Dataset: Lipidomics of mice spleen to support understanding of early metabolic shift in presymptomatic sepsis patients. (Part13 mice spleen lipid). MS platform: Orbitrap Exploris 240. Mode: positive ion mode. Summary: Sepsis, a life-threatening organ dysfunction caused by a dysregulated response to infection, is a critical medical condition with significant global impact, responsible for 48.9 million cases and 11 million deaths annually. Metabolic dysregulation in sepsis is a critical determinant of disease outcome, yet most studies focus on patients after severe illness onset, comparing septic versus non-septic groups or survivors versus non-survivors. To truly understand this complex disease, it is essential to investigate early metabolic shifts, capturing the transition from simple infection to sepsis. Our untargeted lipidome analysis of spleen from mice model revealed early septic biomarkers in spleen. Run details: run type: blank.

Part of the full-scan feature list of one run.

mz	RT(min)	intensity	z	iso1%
752.561	16.37	1.8e5	-	-
1034.678	16.37	1.7e5	-	-
227.451	16.37	1.7e5	-	-
778.232	16.37	1.5e5	-	-
937.573	16.37	1.4e5	-	-
373.098	16.37	1.3e5	-	-
690.500	16.37	1.3e5	-	-
740.552	16.37	1.2e5	-	-
251.047	16.37	1.2e5	-	-
557.348	16.37	8.6e4	-	-
513.322	16.37	7.3e4	-	-
843.812	16.38	2.0e5	-	-
484.384	16.38	2.0e5	-	-
382.316	16.38	1.9e5	-	-
868.646	16.38	1.9e5	-	-
701.526	16.38	1.8e5	-	-
919.731	16.38	1.7e5	-	-
720.540	16.38	1.7e5	3	106
716.437	16.38	1.6e5	-	-
584.473	16.38	1.6e5	-	-
396.332	16.38	1.5e5	-	-
607.458	16.38	1.5e5	-	-
762.560	16.38	1.5e5	-	-
536.166	16.38	1.5e5	-	-
419.316	16.38	1.5e5	-	-
587.366	16.38	1.5e5	-	-
660.489	16.38	1.5e5	-	-
1040.631	16.38	1.4e5	-	-
980.593	16.38	1.3e5	-	-
731.536	16.38	1.3e5	-	-
305.912	16.38	1.3e5	-	-
394.353	16.38	1.3e5	-	-
758.665	16.38	1.3e5	-	-
628.500	16.38	1.3e5	-	-
681.846	16.38	1.2e5	-	-
745.548	16.38	1.2e5	-	-
665.499	16.38	1.2e5	2	74
643.151	16.38	1.1e5	3	120
578.437	16.38	1.0e5	-	-
309.227	16.38	1.0e5	-	-
565.354	16.38	9.6e4	-	-
612.375	16.38	9.3e4	-	-
300.202	16.38	9.3e4	-	-
554.426	16.38	8.3e4	-	-
832.610	16.39	2.2e5	-	-
1498.413	16.39	2.1e5	1	125
220.039	16.39	1.8e5	-	-
299.062	16.39	1.8e5	-	-
850.251	16.39	1.7e5	-	-
658.511	16.39	1.6e5	-	-
555.177	16.39	1.5e5	-	-
811.604	16.39	1.5e5	-	-
426.343	16.39	1.5e5	-	-
556.174	16.39	1.5e5	-	-
782.075	16.39	1.5e5	-	-
356.909	16.39	1.4e5	-	-
840.126	16.39	1.4e5	-	-
565.855	16.39	1.4e5	-	-
609.381	16.39	1.4e5	-	-
521.328	16.39	1.3e5	2	82
732.547	16.39	1.3e5	-	-
798.595	16.39	1.3e5	-	-
765.577	16.39	1.2e5	-	-
662.498	16.39	1.2e5	3	112
549.416	16.39	1.2e5	-	-
744.653	16.39	1.1e5	-	-
687.507	16.39	1.0e5	-	-
389.112	16.39	1.0e5	-	-
541.451	16.39	9.0e4	-	-
837.291	16.39	8.7e4	-	-
642.479	16.39	8.6e4	-	-
705.213	16.39	8.1e4	-	-
839.789	16.40	2.0e5	-	-
964.710	16.40	2.0e5	-	-
572.437	16.40	2.0e5	-	-
528.411	16.40	2.0e5	-	-
760.463	16.40	1.9e5	1	55
878.817	16.40	1.7e5	-	-
716.524	16.40	1.5e5	-	-
656.401	16.40	1.2e5	-	-
682.515	16.40	1.0e5	-	-
904.832	16.43	1.9e5	-	-
499.816	16.43	8.7e4	-	-
611.185	16.43	8.0e4	-	-
425.364	16.43	6.6e4	-	-
491.308	16.43	5.8e4	-	-
321.263	16.43	5.2e4	-	-
281.052	16.43	5.0e4	-	-
864.798	16.44	7.0e4	-	-
827.711	16.45	1.6e5	1	56
869.699	16.45	8.6e4	-	-
298.083	16.45	6.1e4	-	-
834.616	16.45	5.0e4	-	-
895.715	16.46	2.1e5	-	-
905.757	16.46	2.0e5	1	60
956.864	16.46	1.8e5	1	70
921.731	16.46	1.3e5	1	52
879.818	16.46	1.2e5	-	-
916.833	16.46	1.2e5	1	47
905.836	16.46	1.1e5	-	-
942.846	16.46	8.6e4	-	-
869.647	16.46	6.6e4	-	-
1130.332	16.46	5.3e4	-	-
775.688	16.46	5.2e4	-	-
369.429	16.46	4.9e4	-	-
261.131	16.47	7.9e4	-	-
856.637	16.47	6.0e4	-	-
792.573	16.48	6.1e4	-	-
981.597	16.48	4.8e4	-	-
1175.333	16.49	6.4e4	2	130
991.734	16.49	5.1e4	-	-
424.897	16.51	9.6e4	-	-
604.456	16.51	5.3e4	-	-
469.295	16.51	5.2e4	-	-
764.784	16.53	7.6e4	-	-
797.929	16.53	6.6e4	-	-
665.461	16.53	5.5e4	-	-
672.526	16.53	5.0e4	-	-
701.408	16.54	7.0e4	-	-
510.400	16.54	5.8e4	-	-
674.505	16.54	5.7e4	-	-
573.359	16.54	5.4e4	-	-
832.240	16.55	7.6e4	-	-
710.519	16.55	6.9e4	-	-
933.693	16.55	6.6e4	-	-
953.582	16.55	5.5e4	-	-
652.412	16.55	5.3e4	-	-
831.684	16.56	1.4e5	1	61
767.562	16.56	6.7e4	-	-
224.956	16.56	5.6e4	-	-
673.415	16.56	5.1e4	-	-
837.774	16.57	1.0e5	-	-
841.727	16.57	9.2e4	1	55
615.454	16.57	6.2e4	-	-
1035.682	16.57	5.9e4	-	-
893.837	16.57	5.9e4	-	-
820.600	16.57	5.8e4	-	-
983.714	16.57	5.2e4	-	-
529.414	16.57	5.1e4	-	-
280.890	16.57	4.9e4	-	-
523.204	16.57	4.8e4	-	-
402.358	16.57	4.8e4	-	-
772.568	16.58	8.0e4	-	-
329.005	16.58	6.6e4	-	-
898.666	16.58	6.6e4	-	-
1212.840	16.58	6.5e4	-	-
775.067	16.58	6.0e4	-	-
862.786	16.59	9.8e4	1	66
804.086	16.59	5.7e4	-	-
894.663	16.59	5.5e4	-	-
447.118	16.59	4.9e4	-	-
686.202	16.59	4.8e4	-	-
959.788	16.60	8.5e4	1	58
782.582	16.60	7.5e4	-	-
975.763	16.60	6.9e4	-	-
406.389	16.60	5.0e4	-	-
954.833	16.61	1.2e5	1	72
1010.896	16.61	8.1e4	1	75
911.665	16.61	6.1e4	-	-
760.550	16.61	6.1e4	-	-
867.741	16.61	5.4e4	-	-
700.519	16.61	4.8e4	-	-
745.549	16.63	9.6e4	-	-
659.480	16.63	6.2e4	-	-
1043.770	16.64	5.8e4	-	-
587.868	16.64	5.7e4	-	-
835.224	16.64	5.5e4	-	-
673.494	16.64	5.4e4	-	-
492.884	16.64	5.3e4	-	-
779.245	16.65	9.0e4	-	-
624.138	16.65	6.4e4	-	-
817.275	16.65	5.8e4	-	-
534.283	16.66	4.8e4	-	-
291.253	16.66	4.7e4	-	-
614.409	16.67	5.3e4	-	-
1013.750	16.68	8.6e4	-	-
1042.769	16.68	5.9e4	-	-
749.549	16.69	7.6e4	-	-
565.855	16.69	6.3e4	-	-
464.431	16.69	6.2e4	-	-
834.226	16.69	6.0e4	-	-
469.393	16.69	5.7e4	-	-
798.925	16.69	5.3e4	-	-
892.832	16.70	1.4e5	1	77
782.084	16.70	1.4e5	-	-
898.168	16.70	1.0e5	-	-
803.589	16.70	9.3e4	-	-
733.548	16.70	8.7e4	-	-
801.587	16.70	7.5e4	-	-
718.530	16.70	5.3e4	-	-
800.716	16.70	4.9e4	-	-
603.452	16.70	4.9e4	-	-
871.714	16.71	1.9e5	1	58
897.731	16.71	1.8e5	1	71
923.746	16.71	1.8e5	1	52
477.302	16.71	6.8e4	-	-
687.507	16.71	5.7e4	-	-
918.848	16.72	1.3e5	1	63
944.863	16.72	1.1e5	1	75
875.986	16.72	7.1e4	-	-
